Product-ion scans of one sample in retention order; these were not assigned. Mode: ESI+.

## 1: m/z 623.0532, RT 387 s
Mass: 186.9651, 245.9391, 247.9292, 248.9176, 267.9400, 269.9447, 274.9350, 285.9576, 287.9494, 289.9455, 290.9322, 291.9431, 292.9241, 309.9614, 311.9537, 329.9515, 331.9542, 333.9487, 349.9658, 351.9591, 353.9561, 371.9739, 373.9678, 393.9719, 395.9673, 411.9747, 413.9775, 415.9685, 416.9701, 455.9870, 475.9919, 477.9915, 478.9768, 540.0029, 541.0055, 558.0144
rel. int.: 41, 118, 57, 43, 44, 63, 68, 42, 88, 115, 89, 74, 43, 47, 43, 50, 186, 54, 76, 98, 67, 44, 62, 196, 71, 65, 126, 139, 45, 182, 248, 257, 54, 999, 187, 337

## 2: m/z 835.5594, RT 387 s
Mass: 91.0508, 93.0744, 95.0838, 96.0882, 97.1005, 98.9813, 109.1023, 110.1010, 121.1001, 123.1133, 135.1159, 137.1317, 239.2359, 240.2347, 245.2255, 263.2371, 264.2409, 313.2771, 314.2645, 319.2548, 335.0603, 337.2764, 466.2851, 575.5005, 576.5019, 577.5084, 578.5186, 703.4687
rel. int.: 15, 17, 88, 10, 23, 15, 35, 14, 18, 14, 13, 17, 38, 12, 26, 90, 20, 114, 42, 20, 10, 31, 16, 999, 370, 70, 11, 11

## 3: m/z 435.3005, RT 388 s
Mass: 113.0005, 169.0268, 170.0274, 415.2766, 433.2965
rel. int.: 999, 428, 105, 127, 55

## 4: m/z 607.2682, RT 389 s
Mass: 418.2123, 432.1861, 433.2075, 445.2009, 446.2144, 447.2136, 448.2261, 459.2072, 460.2151, 461.2319, 463.2454, 473.2200, 474.2038, 475.2141, 476.2182, 478.2348, 487.2103, 491.2122, 501.2353, 503.2269, 505.2241, 506.2244, 507.2550, 519.2375, 520.2427, 521.2339, 529.2264, 547.2352, 548.2347, 549.2351, 550.2142, 561.2365, 579.2592, 580.2620, 581.2663, 589.2494
rel. int.: 24, 29, 34, 35, 75, 141, 32, 23, 26, 22, 31, 38, 96, 113, 46, 44, 49, 29, 38, 53, 40, 58, 31, 482, 189, 32, 34, 999, 394, 97, 24, 29, 867, 322, 86, 38

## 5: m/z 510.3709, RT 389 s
Mass: 98.9814, 155.0098, 169.0216, 338.3417, 341.3036, 342.3029, 369.3341, 370.3399, 507.2737
rel. int.: 84, 70, 71, 257, 221, 61, 999, 280, 53

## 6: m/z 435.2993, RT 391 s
Mass: 95.0823, 112.9999, 169.0257, 296.1780, 433.2833
rel. int.: 108, 999, 329, 41, 165

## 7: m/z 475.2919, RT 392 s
Mass: 134.9802, 209.0204, 341.3063, 342.3086, 381.2914, 382.2915, 441.3168, 443.2517, 457.2726, 458.3224
rel. int.: 181, 84, 999, 431, 244, 84, 57, 94, 205, 86

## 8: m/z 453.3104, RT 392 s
Mass: 103.0754, 109.1020, 113.0004, 142.1076, 169.0275, 170.0257, 187.0296, 267.2698, 285.2807, 339.2857, 341.3041, 342.3094, 343.3089
rel. int.: 24, 36, 530, 13, 231, 15, 10, 18, 29, 15, 999, 252, 32

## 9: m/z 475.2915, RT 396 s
Mass: 145.0290, 148.1249, 177.0571, 209.0141, 244.1151, 341.3025, 342.3097
rel. int.: 92, 129, 273, 147, 136, 999, 402

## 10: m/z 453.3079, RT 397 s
Mass: 113.0009, 169.0289, 341.3063, 342.3101, 439.8169
rel. int.: 664, 298, 999, 286, 71

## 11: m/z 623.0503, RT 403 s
Mass: 125.9932, 186.9663, 204.9788, 245.9364, 246.9211, 247.9341, 248.9210, 267.9467, 269.9373, 274.9323, 287.9474, 289.9445, 290.9304, 291.9404, 309.9532, 311.9525, 329.9648, 331.9536, 332.9393, 351.9601, 353.9542, 354.9433, 373.9656, 393.9688, 395.9663, 411.9843, 413.9725, 415.9705, 455.9872, 457.9864, 475.9932, 477.9890, 540.0049, 541.0057, 558.0122, 559.0178
rel. int.: 76, 75, 68, 81, 75, 72, 72, 63, 145, 71, 125, 164, 127, 72, 104, 61, 83, 226, 76, 153, 108, 53, 83, 322, 97, 70, 277, 180, 215, 60, 265, 383, 999, 181, 409, 85

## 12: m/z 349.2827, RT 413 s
Mass: 109.0637, 115.1152, 123.0805, 124.0847, 135.0805, 137.0917, 147.1207, 179.1452, 180.1476, 181.1556, 233.1946, 263.1983, 289.2524, 293.2149, 294.2155, 331.2620
rel. int.: 295, 66, 716, 108, 133, 100, 137, 999, 160, 44, 80, 100, 76, 967, 272, 185

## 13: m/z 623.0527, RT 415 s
Mass: 164.9576, 168.0024, 186.9649, 227.9311, 243.9478, 245.9374, 246.9240, 247.9341, 267.9437, 269.9401, 274.9301, 287.9536, 288.9365, 289.9503, 291.9410, 311.9489, 329.9556, 331.9531, 333.9509, 349.9684, 351.9582, 352.9462, 353.9583, 373.9612, 393.9702, 413.9732, 415.9730, 455.9889, 457.9781, 475.9906, 477.9875, 478.9877, 540.0032, 541.0094, 558.0172, 559.0150
rel. int.: 59, 49, 45, 44, 49, 122, 50, 98, 77, 134, 75, 88, 58, 163, 63, 82, 84, 187, 71, 59, 99, 48, 54, 81, 240, 154, 188, 230, 70, 224, 425, 45, 999, 82, 329, 53

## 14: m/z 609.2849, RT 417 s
Mass: 475.2232, 476.2296, 485.2313, 488.2241, 489.2359, 503.2356, 522.2244, 531.2436, 532.2343, 533.2202, 547.2330, 548.2481, 549.2512, 550.2460, 551.2661, 559.2327, 560.2258, 561.2463, 578.2292, 591.2596, 592.2571, 602.1319, 607.2540
rel. int.: 160, 296, 169, 107, 251, 411, 136, 527, 596, 140, 103, 103, 350, 206, 214, 440, 473, 115, 173, 999, 477, 173, 156

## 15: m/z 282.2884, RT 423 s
Mass: 97.0628, 134.0968, 135.1033, 169.0936, 210.1309, 211.1397
rel. int.: 105, 999, 122, 122, 182, 207

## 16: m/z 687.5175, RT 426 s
Mass: 93.0763, 94.0655, 95.0808, 97.1037, 109.1019, 112.9975, 135.1200, 147.1128, 169.0253, 239.2348, 263.2368, 264.2346, 291.1755, 313.2729, 314.2787, 337.2806, 338.2847, 339.2896, 574.4852, 575.4998, 576.5016, 577.5117, 578.5350, 685.4715, 685.8658
rel. int.: 37, 44, 82, 36, 78, 158, 92, 53, 39, 63, 191, 40, 44, 135, 56, 59, 58, 32, 39, 999, 466, 81, 34, 44, 44

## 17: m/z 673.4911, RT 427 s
Mass: 95.0849, 98.9863, 107.0839, 109.0996, 123.1107, 147.1254, 155.0095, 189.1516, 239.2341, 246.2307, 263.2371, 264.2378, 313.2752, 337.2679, 338.2727, 550.2328, 551.4984, 563.2571, 563.4899, 567.2878, 573.4794, 574.4940, 575.5018, 576.4993, 577.5168, 578.5169, 583.2405, 595.2972, 670.4506, 670.9645
rel. int.: 76, 46, 27, 59, 33, 37, 58, 56, 108, 46, 150, 46, 149, 88, 42, 31, 64, 40, 37, 28, 44, 33, 999, 619, 155, 45, 36, 42, 62, 45

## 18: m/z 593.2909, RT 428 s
Mass: 432.4909, 435.5204, 446.4814, 447.4814, 459.4965, 460.5177, 461.5102, 462.5187, 464.5131, 477.5545, 485.5640, 487.5443, 489.5556, 492.5357, 505.5255, 506.5246, 516.6577, 519.5435, 533.5781, 534.5888, 535.5859, 547.6060, 561.5831, 562.6074, 564.5751, 565.6017, 566.6219, 590.8953, 591.2711, 591.6219
rel. int.: 37, 43, 36, 53, 65, 137, 82, 58, 29, 56, 36, 28, 45, 68, 109, 66, 51, 57, 999, 223, 67, 81, 45, 49, 91, 47, 32, 49, 33, 75

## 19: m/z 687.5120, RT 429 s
Mass: 113.0744, 119.1606, 169.1242, 184.1933, 526.7654, 547.7999, 573.8227, 574.8322, 575.8490, 576.8569, 577.8630, 684.8544, 685.8604
rel. int.: 25, 30, 51, 21, 30, 38, 51, 20, 999, 367, 88, 25, 44

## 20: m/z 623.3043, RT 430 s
Mass: 332.1579, 394.2100, 445.4734, 446.4813, 447.4865, 448.4947, 456.2626, 459.4850, 461.4735, 473.4902, 474.4933, 475.5027, 476.2797, 476.5087, 478.2781, 487.5076, 491.5122, 501.5305, 506.5523, 531.5563, 533.5767, 534.5811, 535.5781, 540.3321, 558.3531, 561.5903, 562.5930, 563.5996, 589.6024, 590.6069, 591.6171, 592.6174, 593.6343, 594.6385, 595.6437, 621.6492
rel. int.: 19, 22, 17, 35, 59, 20, 15, 15, 13, 21, 51, 69, 17, 35, 29, 29, 19, 25, 13, 14, 210, 100, 19, 85, 31, 563, 235, 50, 29, 17, 17, 13, 217, 110, 18, 999

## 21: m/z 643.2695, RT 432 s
Mass: 105.1356, 551.8941, 565.5905, 566.5909, 641.3197
rel. int.: 666, 650, 603, 999, 492

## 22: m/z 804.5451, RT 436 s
Mass: 91.0544, 105.0713, 107.0858, 108.0723, 119.0869, 121.1044, 123.0765, 127.0394, 132.0824, 135.1135, 145.0998, 152.1080, 217.1609, 226.0448, 234.1828, 259.2025, 261.2307, 272.2029, 278.1788, 290.2137, 291.2120, 308.2250, 319.2251, 335.2590, 336.2602, 337.2583, 346.2422, 364.2485, 365.2516, 486.3257, 624.4627, 625.4658, 626.4763, 627.4725, 726.4926, 786.5260
rel. int.: 47, 38, 107, 38, 43, 53, 34, 35, 57, 41, 57, 39, 94, 38, 124, 40, 65, 155, 53, 516, 121, 53, 46, 341, 114, 36, 121, 94, 57, 36, 999, 417, 55, 43, 43, 47

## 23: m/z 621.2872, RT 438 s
Mass: 229.9236, 246.9202, 269.9399, 287.9484, 289.9505, 329.9557, 331.9561, 349.9624, 351.9651, 353.9637, 373.9619, 393.9716, 413.9736, 415.9750, 447.2177, 448.2130, 455.9875, 474.2043, 475.2086, 475.9933, 476.2146, 477.9894, 487.2130, 501.2310, 533.2518, 534.2576, 540.0051, 541.0071, 558.0145, 561.2471, 562.2502, 563.2549, 589.2442, 590.2456, 593.2727, 594.2779
rel. int.: 13, 13, 16, 17, 21, 20, 34, 14, 19, 14, 15, 39, 24, 26, 27, 14, 27, 29, 59, 38, 14, 57, 16, 20, 92, 33, 212, 21, 74, 999, 385, 72, 34, 16, 88, 28

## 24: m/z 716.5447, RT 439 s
Mass: 91.0544, 93.0677, 95.0873, 97.1004, 105.0699, 109.0969, 112.0714, 119.0811, 121.1070, 134.1148, 169.0250, 184.0780, 208.1758, 239.2338, 263.2299, 264.2327, 265.2540, 273.0720, 282.2808, 284.2633, 306.2768, 307.2887, 313.2761, 337.2790, 338.2761, 341.3052, 534.5034, 575.5008, 576.4995, 577.5084, 578.5046, 601.5079, 602.5228, 603.5308, 604.5204, 647.5031
rel. int.: 47, 32, 72, 39, 89, 88, 32, 56, 45, 31, 39, 25, 29, 22, 87, 32, 22, 29, 42, 21, 99, 42, 89, 70, 21, 35, 29, 999, 544, 67, 42, 97, 71, 153, 59, 29

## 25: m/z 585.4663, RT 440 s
Mass: 91.0562, 93.0688, 95.0857, 105.0711, 107.0884, 119.0873, 121.1014, 131.0856, 133.1000, 135.1160, 145.1004, 147.1201, 149.1330, 159.1171, 161.1297, 171.1182, 173.1303, 175.1482, 185.1313, 199.1523, 215.1804, 233.1909, 259.2044, 261.2260, 271.2103, 273.2223, 307.2336, 308.2288, 309.2361, 335.2598, 336.2620, 337.2704, 493.4056, 511.4145, 567.4395, 568.4384
rel. int.: 227, 248, 313, 605, 383, 502, 401, 448, 432, 536, 504, 299, 396, 416, 218, 236, 392, 376, 234, 333, 302, 257, 255, 382, 308, 219, 622, 283, 291, 999, 245, 228, 322, 266, 594, 443

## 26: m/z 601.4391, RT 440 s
Mass: 105.0704, 107.0856, 119.0851, 121.1028, 123.0804, 131.0866, 133.1009, 135.0870, 137.0957, 143.0846, 145.1011, 147.0821, 151.0761, 157.1026, 159.1160, 165.0914, 166.0959, 169.1026, 171.1150, 185.1300, 195.1182, 197.1345, 203.1439, 207.1345, 209.1303, 221.1539, 222.1555, 247.1660, 287.2012, 300.2040, 325.2126, 340.2412, 341.2422, 352.2346, 440.2943, 491.3474
rel. int.: 186, 186, 276, 168, 163, 175, 183, 249, 125, 162, 348, 222, 288, 219, 302, 809, 146, 129, 147, 153, 150, 195, 396, 154, 140, 999, 288, 150, 391, 125, 173, 235, 143, 136, 154, 147

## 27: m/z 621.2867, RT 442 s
Mass: 125.9903, 168.0024, 204.9774, 212.9182, 245.9407, 247.9327, 248.9808, 267.9391, 269.9392, 274.9302, 285.9513, 287.9453, 289.9443, 290.9307, 291.9407, 309.9550, 329.9623, 331.9552, 351.9607, 352.9491, 353.9532, 373.9669, 393.9733, 413.9742, 415.9743, 455.9919, 457.9859, 475.9917, 476.9993, 477.9883, 478.9780, 540.0034, 541.0102, 558.0123, 561.2443, 593.2642
rel. int.: 61, 38, 37, 44, 55, 68, 38, 56, 64, 69, 37, 71, 78, 73, 73, 43, 64, 152, 92, 50, 54, 38, 256, 113, 112, 132, 49, 157, 44, 316, 48, 999, 101, 252, 60, 42

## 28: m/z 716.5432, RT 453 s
Mass: 95.0844, 107.0844, 109.0994, 133.0996, 137.1290, 160.1226, 169.0245, 239.2363, 245.2365, 262.2406, 263.2431, 270.1575, 280.2633, 282.2816, 306.2761, 307.2910, 313.2788, 314.2744, 332.2553, 337.2747, 338.2734, 341.3097, 342.2929, 549.3456, 573.4766, 574.4692, 575.5023, 576.5084, 577.5099, 589.5204, 599.4982, 601.5154, 602.5281, 603.5344, 604.5494, 713.4949
rel. int.: 37, 26, 48, 56, 78, 27, 20, 52, 34, 29, 76, 22, 29, 91, 115, 23, 92, 27, 27, 70, 51, 27, 29, 30, 48, 29, 999, 469, 131, 19, 32, 140, 57, 111, 48, 24

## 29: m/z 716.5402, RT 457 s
Mass: 93.0667, 95.0867, 105.0717, 111.1153, 112.9979, 121.1001, 135.0838, 137.0629, 138.0598, 147.1187, 161.1312, 231.1837, 249.1847, 259.0793, 263.2332, 264.2403, 277.1792, 282.2744, 283.2826, 306.2824, 313.2721, 337.2755, 341.3025, 497.3440, 573.5248, 575.5011, 576.5079, 577.5036, 589.4886, 600.5114, 601.5239, 602.5181, 603.5296, 604.5393, 626.4608, 713.4592
rel. int.: 125, 59, 102, 46, 56, 58, 42, 218, 41, 73, 77, 60, 80, 117, 128, 50, 363, 72, 58, 87, 125, 57, 73, 42, 51, 999, 290, 55, 48, 58, 83, 81, 162, 67, 46, 45

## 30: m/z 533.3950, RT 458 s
Mass: 165.0893, 389.2925, 407.3144, 408.3141, 409.3182, 530.3676, 531.4137, 533.3870
rel. int.: 60, 65, 999, 333, 81, 37, 34, 252

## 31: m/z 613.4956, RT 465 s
Mass: 91.0533, 93.0691, 95.0844, 105.0687, 107.0853, 109.1002, 117.0712, 119.0863, 121.1012, 131.0839, 133.1003, 135.1181, 145.1015, 147.1179, 149.1325, 159.1178, 173.1348, 187.1483, 241.1933, 259.2069, 261.2259, 262.2241, 317.2500, 333.2454, 335.2592, 336.2600, 337.2725, 341.2809, 521.4357, 539.4434, 549.2690, 595.4722, 596.4756, 609.2946, 610.2963, 611.2928
rel. int.: 177, 359, 586, 319, 232, 281, 187, 523, 392, 403, 288, 396, 433, 195, 287, 201, 173, 193, 284, 435, 618, 287, 177, 227, 999, 407, 695, 181, 263, 275, 207, 374, 259, 377, 760, 191

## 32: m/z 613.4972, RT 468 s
Mass: 105.0707, 109.0994, 119.0872, 121.1046, 131.0853, 135.1183, 145.1036, 159.1175, 259.2077, 261.2169, 309.2298, 335.2575, 336.2673, 355.2845, 432.1859, 447.2201, 448.2173, 461.2236, 462.2318, 463.2379, 464.2333, 475.2269, 547.2682, 548.2687, 549.2741, 550.2785, 551.2784, 577.2685, 578.2856, 581.3041, 582.3122, 595.4643, 608.2922, 609.2946, 610.2971, 611.2988
rel. int.: 61, 41, 28, 28, 29, 43, 57, 34, 63, 58, 36, 125, 30, 47, 33, 35, 32, 62, 85, 82, 29, 47, 84, 225, 592, 653, 117, 40, 36, 59, 49, 74, 109, 543, 999, 192

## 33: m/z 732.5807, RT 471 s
Mass: 95.0861, 97.0975, 107.0851, 109.1028, 119.0859, 121.1026, 134.9808, 245.2255, 250.2562, 262.2531, 263.2471, 264.2415, 268.2585, 272.2585, 273.2643, 280.2647, 281.2679, 298.2766, 299.2787, 314.2691, 315.2693, 316.2873, 534.4919, 535.4911, 552.4968, 553.4999, 554.5108, 570.5081, 575.5004, 599.5021, 600.5110, 601.5156, 603.5367, 621.4847, 622.5021, 639.4920
rel. int.: 202, 81, 64, 64, 74, 86, 243, 147, 87, 778, 211, 65, 67, 122, 66, 999, 256, 723, 90, 65, 72, 103, 337, 92, 998, 510, 71, 70, 97, 254, 99, 165, 156, 279, 113, 65

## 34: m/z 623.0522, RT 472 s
Mass: 125.9912, 186.9632, 227.9313, 245.9373, 246.9208, 247.9321, 269.9439, 274.9307, 287.9498, 288.9425, 289.9431, 290.9280, 291.9394, 309.9582, 311.9514, 329.9586, 331.9576, 332.9468, 349.9638, 351.9604, 352.9515, 353.9573, 373.9686, 393.9704, 395.9633, 413.9749, 415.9727, 455.9878, 475.9943, 477.9873, 540.0035, 541.0067, 558.0177, 561.2813, 562.2906, 621.3054
rel. int.: 54, 43, 44, 55, 46, 83, 69, 67, 99, 42, 98, 103, 49, 43, 49, 82, 175, 45, 59, 103, 53, 53, 51, 281, 41, 148, 141, 189, 160, 371, 999, 88, 327, 82, 59, 314

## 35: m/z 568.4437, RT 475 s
Mass: 93.0692, 105.0695, 107.0856, 119.0865, 121.1017, 131.0865, 133.1020, 135.1139, 143.0862, 145.1015, 147.1165, 157.1012, 159.1161, 169.1013, 171.1172, 173.1325, 181.1015, 183.1170, 185.1311, 187.1473, 195.1184, 196.1246, 197.1335, 199.1479, 207.1187, 209.1351, 210.1373, 211.1476, 223.1471, 225.1646, 237.1643, 277.1944, 283.2064, 323.2367, 338.2597, 430.3202
rel. int.: 173, 336, 314, 555, 287, 373, 396, 210, 362, 999, 185, 481, 496, 256, 359, 261, 172, 502, 393, 176, 317, 207, 526, 199, 232, 574, 177, 494, 338, 171, 377, 160, 174, 305, 518, 301

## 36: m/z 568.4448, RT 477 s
Mass: 105.0697, 107.0870, 119.0865, 131.0866, 133.0993, 135.1118, 143.0868, 145.1011, 157.1025, 159.1173, 169.0996, 171.1167, 173.1339, 183.1180, 185.1307, 195.1169, 196.1223, 197.1336, 199.1482, 209.1342, 211.1458, 217.1558, 221.1329, 223.1495, 225.1647, 235.1464, 237.1664, 249.1663, 251.1805, 265.1949, 277.1953, 283.2059, 323.2320, 338.2603, 476.3654, 477.3619
rel. int.: 283, 340, 794, 330, 507, 267, 466, 999, 542, 595, 333, 448, 344, 339, 497, 414, 281, 542, 254, 776, 267, 261, 320, 487, 282, 325, 302, 290, 260, 353, 261, 343, 277, 271, 918, 410

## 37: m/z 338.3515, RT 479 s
Mass: 93.0687, 95.0856, 97.0995, 98.1001, 100.0772, 107.0865, 109.1020, 110.1058, 111.0829, 114.0928, 121.1024, 123.1188, 125.1000, 128.1085, 135.1174, 139.1142, 142.1295, 149.1329, 153.1263, 163.1464, 191.1800, 212.2369, 219.2162, 233.2251, 240.2441, 247.2466, 261.2596, 265.2527, 266.2666, 296.3299, 297.3315, 303.3056, 304.3097, 320.3265, 321.3177, 322.3177
rel. int.: 352, 546, 999, 74, 487, 533, 496, 122, 582, 505, 583, 139, 320, 195, 306, 116, 89, 274, 96, 116, 82, 76, 152, 139, 81, 82, 100, 94, 77, 488, 75, 568, 195, 247, 372, 221

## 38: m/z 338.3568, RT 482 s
Mass: 91.0531, 93.0699, 95.0857, 97.0974, 100.0758, 107.0858, 109.1018, 111.0846, 114.0931, 121.1021, 123.1189, 125.0988, 128.1077, 135.1175, 139.1146, 149.1356, 163.1506, 191.1823, 219.2140, 226.2241, 233.2287, 237.2204, 247.2451, 254.2687, 261.2567, 265.2547, 268.2657, 279.2693, 282.2844, 296.3282, 297.3299, 303.3055, 304.3095, 320.3322, 321.3178, 322.3214
rel. int.: 93, 267, 303, 580, 487, 459, 405, 371, 385, 558, 89, 228, 130, 314, 163, 134, 85, 72, 124, 103, 84, 77, 100, 106, 76, 103, 129, 144, 144, 431, 88, 999, 201, 134, 968, 141

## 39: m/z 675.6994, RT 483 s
Mass: 93.0685, 95.0856, 97.0992, 100.0756, 107.0885, 109.1012, 111.1145, 114.0926, 121.1024, 125.0992, 128.1073, 135.1186, 139.1146, 142.1214, 149.1327, 153.1275, 212.2020, 226.2204, 237.2226, 240.2355, 247.2462, 251.2406, 254.2542, 265.2549, 268.2676, 279.2726, 282.2802, 296.3089, 303.3058, 304.3115, 321.3157, 322.3205, 338.3431, 339.3459, 340.3499, 575.5008
rel. int.: 19, 29, 57, 20, 20, 42, 24, 43, 40, 29, 17, 25, 21, 16, 26, 15, 17, 28, 18, 34, 25, 20, 34, 21, 33, 23, 44, 26, 270, 79, 350, 86, 999, 277, 28, 18

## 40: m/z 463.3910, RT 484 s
Mass: 95.0860, 105.0699, 109.0662, 119.0887, 123.0809, 125.0597, 127.0739, 137.0654, 139.0758, 140.0818, 147.1145, 149.0606, 151.0781, 153.0921, 177.0905, 205.1281, 249.1570, 263.2004, 301.2857, 317.2525, 319.2993, 320.3022, 347.3346, 348.3337, 373.3141, 386.3576, 389.3714, 399.3665, 403.3599, 404.3596, 417.3738, 418.3754, 419.3712, 427.3557, 445.3669, 446.3686
rel. int.: 80, 65, 108, 82, 197, 258, 199, 164, 999, 102, 73, 84, 137, 63, 165, 63, 77, 74, 115, 61, 313, 133, 413, 121, 159, 62, 84, 103, 179, 60, 756, 211, 61, 214, 807, 327

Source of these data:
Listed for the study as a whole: Solanum lycopersicum, Capsicum annuum, Solanum umbelliferum
Acquired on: micrOTOF-Q II
Material: yellow leaf
Extract: ethyl acetate:methanol:water 2:2:1
Project: 3D Nightshades MTQ
Repository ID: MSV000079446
